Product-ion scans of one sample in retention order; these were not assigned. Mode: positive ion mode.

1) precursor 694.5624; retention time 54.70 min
mz_array <- c(184.0729, 185.0764, 186.0771, 694.5626)
intensity_array <- c(999, 281, 118, 52)

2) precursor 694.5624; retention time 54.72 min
mz_array <- c(184.0575, 185.0504, 186.0543)
intensity_array <- c(999, 280, 137)

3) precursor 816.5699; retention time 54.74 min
mz_array <- c(184.0464, 550.3916, 629.5910, 630.8745, 631.6223, 675.5781)
intensity_array <- c(212, 31, 44, 76, 999, 587)

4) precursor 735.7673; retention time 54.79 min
mz_array <- c(184.0728, 185.0764, 368.3875)
intensity_array <- c(688, 103, 999)

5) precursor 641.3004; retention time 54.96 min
mz_array <- c(267.2399, 309.2732, 340.0097, 421.2564, 476.4309, 528.3599, 529.3547, 584.3458, 585.3929, 622.7634, 624.1340)
intensity_array <- c(315, 470, 121, 42, 33, 42, 83, 202, 999, 99, 941)

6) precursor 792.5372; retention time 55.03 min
mz_array <- c(184.0677, 606.6118, 607.5851, 651.5375)
intensity_array <- c(219, 43, 186, 999)

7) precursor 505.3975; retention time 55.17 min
mz_array <- c(123.1541, 125.1463, 137.1622, 179.2104, 193.2495, 207.1618, 221.2703, 365.3676, 377.3535, 392.4234, 445.4378, 446.4788, 447.3468, 448.4322, 449.3883, 459.4914, 469.5259, 473.4999, 487.4441, 488.4780, 496.8558)
intensity_array <- c(42, 44, 34, 38, 48, 47, 42, 44, 33, 32, 38, 31, 73, 46, 145, 73, 62, 30, 999, 219, 51)

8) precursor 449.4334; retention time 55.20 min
mz_array <- c(99.1178, 109.1197, 137.1084, 141.1565, 142.1628, 151.1334, 165.1706, 169.1663, 179.1962, 183.1476, 197.1594, 207.1931, 211.1957, 221.1776, 225.2001, 235.2783, 239.1840, 253.1787, 263.2863, 267.2410, 281.2561, 289.1224, 290.1927, 291.1979, 295.2945, 305.3219, 309.2769, 323.3139, 337.3178, 351.3318, 365.3616, 379.4314, 393.4019, 403.4618, 413.4370, 431.4557)
intensity_array <- c(53, 58, 80, 190, 146, 93, 59, 87, 76, 76, 104, 79, 116, 84, 156, 65, 174, 177, 50, 232, 253, 71, 155, 221, 207, 63, 323, 238, 176, 181, 265, 171, 158, 144, 95, 999)

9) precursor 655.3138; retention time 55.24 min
mz_array <- c(215.2200, 263.2921, 281.2271, 340.0510, 341.3169, 369.3588, 371.3313, 599.4044, 636.8413, 638.0635, 638.7853)
intensity_array <- c(41, 38, 469, 206, 53, 107, 63, 90, 149, 999, 34)

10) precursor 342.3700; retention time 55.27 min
mz_array <- c(324.3964, 325.4034)
intensity_array <- c(999, 127)

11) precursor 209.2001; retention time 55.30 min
mz_array <- c(139.1049, 149.0306, 167.1048, 189.8134, 191.0819)
intensity_array <- c(116, 999, 453, 48, 942)

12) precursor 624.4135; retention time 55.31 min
mz_array <- c(104.1065, 184.0736, 210.9321, 255.2309, 455.1936, 456.2007, 499.7186, 511.2590, 512.2626, 519.5593, 567.3237, 568.3257)
intensity_array <- c(127, 35, 34, 140, 78, 206, 30, 204, 999, 41, 64, 773)

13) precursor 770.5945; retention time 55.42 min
mz_array <- c(184.0575, 185.0374, 186.0247, 629.5650, 647.5927, 727.4811)
intensity_array <- c(999, 255, 87, 99, 47, 341)

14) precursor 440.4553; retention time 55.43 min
mz_array <- c(384.3142, 422.4824)
intensity_array <- c(102, 999)

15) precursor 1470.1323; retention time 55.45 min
mz_array <- c(734.6947, 735.6582, 736.6277, 748.6791, 749.6941, 750.6587, 918.7583, 919.7483, 1411.1562)
intensity_array <- c(586, 999, 531, 76, 138, 85, 60, 41, 54)

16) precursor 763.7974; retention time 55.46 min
mz_array <- c(124.9993, 184.0728, 185.0764, 186.0771, 382.4031)
intensity_array <- c(42, 999, 344, 220, 103)

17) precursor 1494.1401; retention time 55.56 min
mz_array <- c(734.5809, 748.6290, 760.6262, 774.6504, 917.6095, 943.6522, 1435.0732)
intensity_array <- c(888, 135, 999, 146, 49, 64, 54)

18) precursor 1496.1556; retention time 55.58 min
mz_array <- c(98.9837, 124.9994, 184.0728, 185.0763, 186.0771)
intensity_array <- c(50, 135, 999, 136, 36)

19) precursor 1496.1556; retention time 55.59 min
mz_array <- c(734.6510, 735.6132, 736.5724, 748.6125, 749.6125, 750.6268, 760.6089, 761.6333, 762.6150, 774.6359, 775.6108, 776.6192, 917.6864, 918.6927, 919.7107, 944.6832, 945.6648, 1437.0466)
intensity_array <- c(539, 849, 454, 82, 132, 75, 547, 999, 525, 77, 142, 84, 31, 58, 36, 51, 34, 95)

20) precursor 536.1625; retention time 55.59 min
mz_array <- c(147.0653, 149.0444, 167.0549, 221.0837, 223.0630, 225.0424, 239.0943, 281.0502, 299.0608, 326.9649, 341.0167, 344.9755, 355.0691, 359.0275, 415.0355)
intensity_array <- c(179, 529, 62, 147, 93, 53, 37, 999, 683, 186, 151, 227, 32, 102, 306)

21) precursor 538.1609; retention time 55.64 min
mz_array <- c(147.0652, 149.0444, 150.0434, 151.0409, 167.0546, 221.0836, 222.0842, 223.0645, 225.0586, 239.0941, 281.0502, 282.0505, 283.0475, 299.0606, 300.0610, 301.0580, 326.9609, 328.9616, 341.0169, 342.0156, 343.0143, 346.9736, 359.0263, 361.0249, 415.0344, 416.0357, 417.0336, 505.1040)
intensity_array <- c(164, 550, 64, 135, 55, 120, 37, 105, 57, 32, 747, 339, 834, 481, 229, 578, 33, 84, 67, 48, 144, 93, 38, 131, 146, 181, 999, 240)

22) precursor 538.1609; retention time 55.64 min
mz_array <- c(281.0494, 283.0629, 505.1396, 521.1083)
intensity_array <- c(66, 92, 357, 999)

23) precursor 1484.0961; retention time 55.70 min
mz_array <- c(391.1884, 716.6260, 718.7278, 720.2070, 732.8969, 735.7220, 736.8464, 737.7783, 742.6124, 746.7753, 747.8237, 748.8007, 750.5012, 753.4087, 763.6318, 766.6692, 768.7585, 780.6624, 782.7008, 792.6638, 794.7075, 918.2250, 932.7190, 933.7975, 949.8145, 964.7428, 1424.9990)
intensity_array <- c(88, 89, 999, 51, 67, 106, 174, 85, 92, 143, 32, 45, 150, 52, 199, 472, 578, 89, 42, 112, 36, 74, 114, 95, 69, 49, 273)

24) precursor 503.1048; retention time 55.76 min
mz_array <- c(100.0700, 147.0651, 149.0443, 167.0547, 221.0834, 239.0931, 260.7932, 281.0500, 299.0607, 326.9647, 341.0177, 344.9756, 359.0278, 415.0350)
intensity_array <- c(32, 384, 999, 117, 289, 83, 33, 855, 562, 310, 163, 386, 142, 187)

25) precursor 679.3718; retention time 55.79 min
mz_array <- c(305.3661, 322.0376, 323.3253, 623.4544, 660.4068, 661.7753, 662.4266)
intensity_array <- c(174, 432, 999, 255, 50, 349, 806)

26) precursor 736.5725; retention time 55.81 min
mz_array <- c(184.0728, 185.0763, 186.0770)
intensity_array <- c(999, 251, 106)

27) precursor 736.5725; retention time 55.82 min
mz_array <- c(184.0762, 185.0655, 186.0513)
intensity_array <- c(999, 287, 102)

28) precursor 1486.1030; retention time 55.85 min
mz_array <- c(692.6339, 718.5505, 732.6733, 753.0220, 768.6276, 782.6886, 794.7219, 853.6700, 901.6698, 951.6411, 1427.1989)
intensity_array <- c(35, 999, 122, 37, 866, 112, 54, 31, 59, 78, 88)

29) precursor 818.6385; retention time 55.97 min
mz_array <- c(184.0415, 552.3804, 632.9518, 633.7504, 677.6113, 759.6068, 760.6611)
intensity_array <- c(864, 63, 57, 482, 999, 164, 278)

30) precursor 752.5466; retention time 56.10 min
mz_array <- c(361.3255, 362.3186, 363.3284, 364.3015, 365.2951, 366.2971, 368.3869, 369.3549, 387.3529, 388.3347, 389.3760, 390.3297, 391.3057, 392.2911, 611.5796, 733.8570, 734.6401, 735.7315)
intensity_array <- c(143, 243, 180, 553, 696, 370, 71, 32, 159, 289, 272, 686, 999, 602, 281, 45, 630, 45)

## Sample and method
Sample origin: Homo sapiens
MS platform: LTQ Orbitrap Velos
Preparation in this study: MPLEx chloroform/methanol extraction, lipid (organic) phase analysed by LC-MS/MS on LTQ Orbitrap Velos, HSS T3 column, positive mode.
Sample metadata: treatment: icMERS-CoV infection; time: 12 h; method: lipidomics, positive mode, HSS T3 column, LTQ Orbitrap Velos; extract: MPLEx chloroform phase (lipids); material: primary human microvascular endothelial cells
Project: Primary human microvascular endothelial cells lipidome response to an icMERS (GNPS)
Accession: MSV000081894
